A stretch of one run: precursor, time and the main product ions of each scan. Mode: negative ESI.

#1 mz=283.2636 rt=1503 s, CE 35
# mass,rel_int
166.0533,1
283.2636,100

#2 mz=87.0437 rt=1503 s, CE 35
# mass,rel_int
63.9130,2
72.0563,2
78.9214,3
78.9774,3
87.0437,100

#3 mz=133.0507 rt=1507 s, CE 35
# mass,rel_int
126.0345,11
133.0507,100

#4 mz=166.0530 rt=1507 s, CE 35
# mass,rel_int
68.9940,9
81.9517,100
125.0950,8
153.0050,11

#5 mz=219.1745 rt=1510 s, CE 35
# mass,rel_int
219.0849,1
219.1149,1
219.1306,1
219.1745,100
219.2094,1
219.2525,1
219.2754,1

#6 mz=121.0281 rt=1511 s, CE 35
# mass,rel_int
93.0330,20
94.9916,5
105.1151,2
121.0281,100

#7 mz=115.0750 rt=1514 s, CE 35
# mass,rel_int
68.9943,13
71.0124,100
71.0487,12
115.0750,49

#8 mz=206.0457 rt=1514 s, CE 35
# mass,rel_int
79.9559,8
166.0530,100

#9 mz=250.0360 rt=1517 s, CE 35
# mass,rel_int
166.0530,100

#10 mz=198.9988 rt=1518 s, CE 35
# mass,rel_int
58.9924,20
68.9943,26
128.9954,100
146.9861,15

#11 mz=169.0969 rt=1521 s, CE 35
# mass,rel_int
66.0331,2
71.0124,7
82.0280,2
89.8886,1
125.0956,4
140.0711,2
169.0969,100

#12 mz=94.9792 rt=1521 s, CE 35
# mass,rel_int
76.9686,100
94.9791,77

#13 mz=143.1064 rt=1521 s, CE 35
# mass,rel_int
56.9158,4
56.9191,4
71.0488,6
78.9985,18
97.0643,6
99.0434,16
125.0596,5
143.1062,100

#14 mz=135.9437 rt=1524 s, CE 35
# mass,rel_int
109.9406,100
135.9437,71

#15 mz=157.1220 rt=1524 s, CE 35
# mass,rel_int
63.0409,2
90.9698,5
97.0532,2
113.0592,15
113.0957,2
157.1221,100

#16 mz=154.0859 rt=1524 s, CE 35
# mass,rel_int
87.9986,4
110.0599,5
127.0249,13
127.0748,5
127.8414,5
154.0860,100

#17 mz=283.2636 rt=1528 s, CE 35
# mass,rel_int
283.1413,1
283.2635,100

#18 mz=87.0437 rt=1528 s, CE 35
# mass,rel_int
58.5727,2
65.5199,3
82.2247,3
87.0437,100

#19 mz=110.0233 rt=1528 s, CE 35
# mass,rel_int
53.9503,71
55.9185,78
56.6357,94
69.8973,100

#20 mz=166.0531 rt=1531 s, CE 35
# mass,rel_int
68.9943,6
79.9558,37
80.9636,3
122.9662,3
166.0529,100

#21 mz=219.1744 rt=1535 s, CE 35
# mass,rel_int
219.0825,1
219.1147,1
219.1397,1
219.1746,100
219.2190,1
219.2546,1

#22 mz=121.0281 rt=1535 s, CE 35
# mass,rel_int
56.0416,2
74.9529,2
84.9685,2
93.0331,18
94.9915,7
121.0280,100

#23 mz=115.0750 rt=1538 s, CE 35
# mass,rel_int
59.0127,4
68.9943,11
71.0124,100
71.0487,11
115.0750,57

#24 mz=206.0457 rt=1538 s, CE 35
# mass,rel_int
79.9558,6
166.0530,100

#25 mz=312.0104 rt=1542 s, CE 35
# mass,rel_int
79.9562,6
166.0530,100

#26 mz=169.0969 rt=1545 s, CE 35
# mass,rel_int
61.0750,2
71.0124,8
81.9517,2
82.0284,2
88.9478,2
125.0959,4
126.8875,2
140.0693,2
169.0970,100

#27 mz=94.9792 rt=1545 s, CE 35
# mass,rel_int
76.9686,100
94.9791,76

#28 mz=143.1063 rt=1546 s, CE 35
# mass,rel_int
71.9314,4
73.0279,4
78.9985,11
89.0018,3
99.0434,16
143.1062,100

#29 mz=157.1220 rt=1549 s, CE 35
# mass,rel_int
54.0645,2
90.9698,6
112.9690,2
113.0594,12
113.1475,2
129.0537,2
157.1220,100

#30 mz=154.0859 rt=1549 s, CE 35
# mass,rel_int
51.9745,5
85.0030,8
97.8626,5
127.0249,24
145.0026,6
154.0861,100

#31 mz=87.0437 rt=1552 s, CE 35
# mass,rel_int
50.6373,3
53.2541,2
56.1660,3
64.5714,3
73.6772,3
87.0436,100

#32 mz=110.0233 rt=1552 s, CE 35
# mass,rel_int
54.3727,79
59.0793,76
67.6965,90
107.6221,100

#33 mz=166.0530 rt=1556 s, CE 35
# mass,rel_int
68.9943,6
79.9559,35
80.9637,4
122.9663,2
166.0530,100

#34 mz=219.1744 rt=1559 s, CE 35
# mass,rel_int
219.0941,1
219.1140,1
219.1747,100
219.2658,1

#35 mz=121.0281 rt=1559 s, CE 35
# mass,rel_int
85.1162,3
87.0281,2
93.0331,18
94.9917,5
121.0281,100

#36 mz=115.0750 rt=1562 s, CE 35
# mass,rel_int
68.9943,14
71.0124,100
71.0487,12
115.0752,39

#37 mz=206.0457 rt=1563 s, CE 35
# mass,rel_int
79.9558,7
166.0530,100

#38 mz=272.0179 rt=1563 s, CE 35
# mass,rel_int
79.9559,5
166.0530,100

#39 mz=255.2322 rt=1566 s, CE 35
# mass,rel_int
166.0530,2
255.2321,100

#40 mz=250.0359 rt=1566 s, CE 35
# mass,rel_int
166.0530,100

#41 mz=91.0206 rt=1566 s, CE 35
# mass,rel_int
59.0124,11
72.9917,6
74.9893,100
75.9608,13
91.0206,37

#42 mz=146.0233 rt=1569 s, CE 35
# mass,rel_int
55.2118,70
55.9964,63
74.9319,64
89.8231,74
99.3295,100

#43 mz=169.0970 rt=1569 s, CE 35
# mass,rel_int
65.9043,1
68.0127,2
71.0122,5
81.9512,2
125.0953,5
140.0699,3
142.1232,2
169.0970,100

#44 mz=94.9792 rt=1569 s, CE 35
# mass,rel_int
76.9686,100
94.9791,77

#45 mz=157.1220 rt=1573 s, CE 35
# mass,rel_int
87.9172,3
90.9698,8
113.0526,2
113.0593,11
157.1220,100

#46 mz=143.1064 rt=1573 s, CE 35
# mass,rel_int
67.9781,4
78.9987,12
80.9496,4
99.0439,22
99.0803,4
125.0589,4
143.1062,100

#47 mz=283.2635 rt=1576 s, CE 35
# mass,rel_int
166.0529,1
283.2635,100

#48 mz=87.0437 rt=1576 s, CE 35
# mass,rel_int
52.3627,3
87.0437,100

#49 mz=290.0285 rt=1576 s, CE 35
# mass,rel_int
53.8429,5
56.1121,4
68.0697,4
84.3987,5
127.8151,5
147.4240,5
159.7448,4
166.0530,100
168.2747,4
219.6685,6

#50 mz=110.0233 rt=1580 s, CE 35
# mass,rel_int
56.1395,100
68.5978,95

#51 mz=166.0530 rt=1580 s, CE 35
# mass,rel_int
68.9943,6
79.9558,35
80.9637,3
122.9660,2
166.0530,100

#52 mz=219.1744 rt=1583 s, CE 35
# mass,rel_int
219.0964,1
219.1147,1
219.1745,100
219.2623,1

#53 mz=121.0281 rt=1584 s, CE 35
# mass,rel_int
57.9399,2
93.0332,17
94.9915,5
113.1144,2
121.0281,100

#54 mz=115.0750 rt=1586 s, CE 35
# mass,rel_int
68.9942,10
71.0124,100
71.0487,12
115.0750,53

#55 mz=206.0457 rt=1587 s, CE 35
# mass,rel_int
79.9557,8
166.0530,100

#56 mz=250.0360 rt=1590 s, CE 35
# mass,rel_int
166.0530,100

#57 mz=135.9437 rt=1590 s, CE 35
# mass,rel_int
109.9406,100
135.9436,74

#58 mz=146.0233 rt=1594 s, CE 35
# mass,rel_int
59.7211,55
62.5956,55
87.0072,72
88.0789,67
109.6815,77
115.7251,82
120.0650,100
133.4519,76

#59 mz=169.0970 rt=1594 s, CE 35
# mass,rel_int
63.0334,1
66.0335,2
68.0129,2
71.0124,7
72.9273,2
74.0214,2
125.0959,5
140.0695,2
169.0970,100

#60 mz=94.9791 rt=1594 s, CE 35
# mass,rel_int
76.9686,100
94.9792,75

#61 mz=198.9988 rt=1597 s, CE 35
# mass,rel_int
58.9924,23
68.9943,27
128.9955,100
146.9858,15

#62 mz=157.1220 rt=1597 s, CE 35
# mass,rel_int
90.9698,8
95.0488,2
113.0597,9
113.9519,2
157.1221,100

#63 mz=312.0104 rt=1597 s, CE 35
# mass,rel_int
79.9561,4
166.0530,100

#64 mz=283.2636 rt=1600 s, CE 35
# mass,rel_int
166.0533,1
283.2636,100

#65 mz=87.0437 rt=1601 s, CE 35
# mass,rel_int
58.9241,3
60.0009,3
68.4301,3
85.2694,3
87.0437,100

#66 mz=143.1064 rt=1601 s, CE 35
# mass,rel_int
57.0332,4
78.9988,10
99.0440,16
143.1063,100

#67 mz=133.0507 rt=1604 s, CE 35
# mass,rel_int
68.9942,9
133.0506,100

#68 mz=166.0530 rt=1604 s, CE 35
# mass,rel_int
68.9943,6
79.9558,34
80.9636,3
122.9660,2
166.0529,100

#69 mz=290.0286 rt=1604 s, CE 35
# mass,rel_int
65.5074,4
74.4990,4
75.4475,5
82.1973,4
91.2445,6
120.2680,4
166.0530,100
213.0712,4

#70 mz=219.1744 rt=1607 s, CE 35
# mass,rel_int
219.0959,1
219.1146,1
219.1746,100
219.2099,1
219.2635,1

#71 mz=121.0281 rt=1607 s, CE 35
# mass,rel_int
75.9156,3
93.0331,17
94.9915,5
108.0196,3
121.0280,100

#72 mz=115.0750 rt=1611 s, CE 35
# mass,rel_int
59.0124,4
68.9945,13
71.0124,100
71.0489,9
115.0751,49

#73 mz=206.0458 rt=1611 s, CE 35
# mass,rel_int
79.9559,6
166.0530,100

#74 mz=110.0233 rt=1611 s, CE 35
# mass,rel_int
53.0837,69
80.4160,91
82.4484,78
104.5842,100

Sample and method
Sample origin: Mus musculus
MS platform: Thermo Q Exactive Orbitrap
Genotype: Akita diabetic dam
Health: diabetic pregnancy (hyperglycemic)
Treatment: 13C-glucose infusion of dam for 3 hours
Material: fetal heart
Time: embryonic day 10
Data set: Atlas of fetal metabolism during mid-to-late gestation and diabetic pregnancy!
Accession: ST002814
